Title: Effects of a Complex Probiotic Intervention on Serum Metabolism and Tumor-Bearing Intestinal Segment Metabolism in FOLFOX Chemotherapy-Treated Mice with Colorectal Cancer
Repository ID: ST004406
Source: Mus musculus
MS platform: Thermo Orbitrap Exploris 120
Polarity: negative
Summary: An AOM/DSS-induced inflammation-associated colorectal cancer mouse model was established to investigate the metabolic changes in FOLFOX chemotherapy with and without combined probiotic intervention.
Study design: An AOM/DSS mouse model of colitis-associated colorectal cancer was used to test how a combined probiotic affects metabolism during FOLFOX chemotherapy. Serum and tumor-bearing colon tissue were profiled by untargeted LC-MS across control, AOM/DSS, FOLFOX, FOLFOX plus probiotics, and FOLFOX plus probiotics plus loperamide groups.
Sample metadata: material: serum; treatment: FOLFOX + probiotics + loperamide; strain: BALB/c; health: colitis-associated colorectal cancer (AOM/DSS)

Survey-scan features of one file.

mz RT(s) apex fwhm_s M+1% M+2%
357.201 157 7.9e4 3 - -
252.098 157 7.3e4 5 - -
338.134 157 5.7e4 4 - -
252.144 157 5.5e4 3 - -
74.024 157 5.3e4 4 - -
260.059 157 5.2e4 5 - -
331.155 157 5.2e4 4 - -
188.092 157 5.1e4 5 - -
213.016 157 5.1e4 5 - -
298.246 157 4.7e4 18 - -
135.031 157 4.4e4 16 - -
393.133 157 4.2e4 3 - -
361.070 157 3.4e4 5 - -
336.096 157 3.1e4 5 - -
287.149 157 3.1e4 7 - -
331.263 157 3.0e4 4 - -
293.207 158 1.1e6 3 12 -
366.202 158 7.1e5 3 19 -
307.083 158 6.9e5 5 10 -
364.280 158 5.6e5 3 - -
158.082 158 5.4e5 3 - -
212.090 158 4.9e5 3 - -
288.075 158 4.6e5 5 - -
351.176 158 3.6e5 3 - -
174.076 158 3.4e5 4 - -
214.108 158 3.3e5 10 - -
460.184 158 3.1e5 3 - -
319.090 158 3.1e5 3 - -
299.097 158 3.0e5 5 - -
369.177 158 2.8e5 3 - -
296.182 158 2.6e5 3 - -
421.172 158 2.4e5 3 - -
283.163 158 2.3e5 3 - -
296.226 158 2.1e5 3 - -
383.145 158 2.1e5 3 - -
285.085 158 1.9e5 4 - -
255.071 158 1.7e5 3 - -
197.092 158 1.6e5 25 - -
99.008 158 1.6e5 4 - -
306.086 158 1.6e5 5 - -
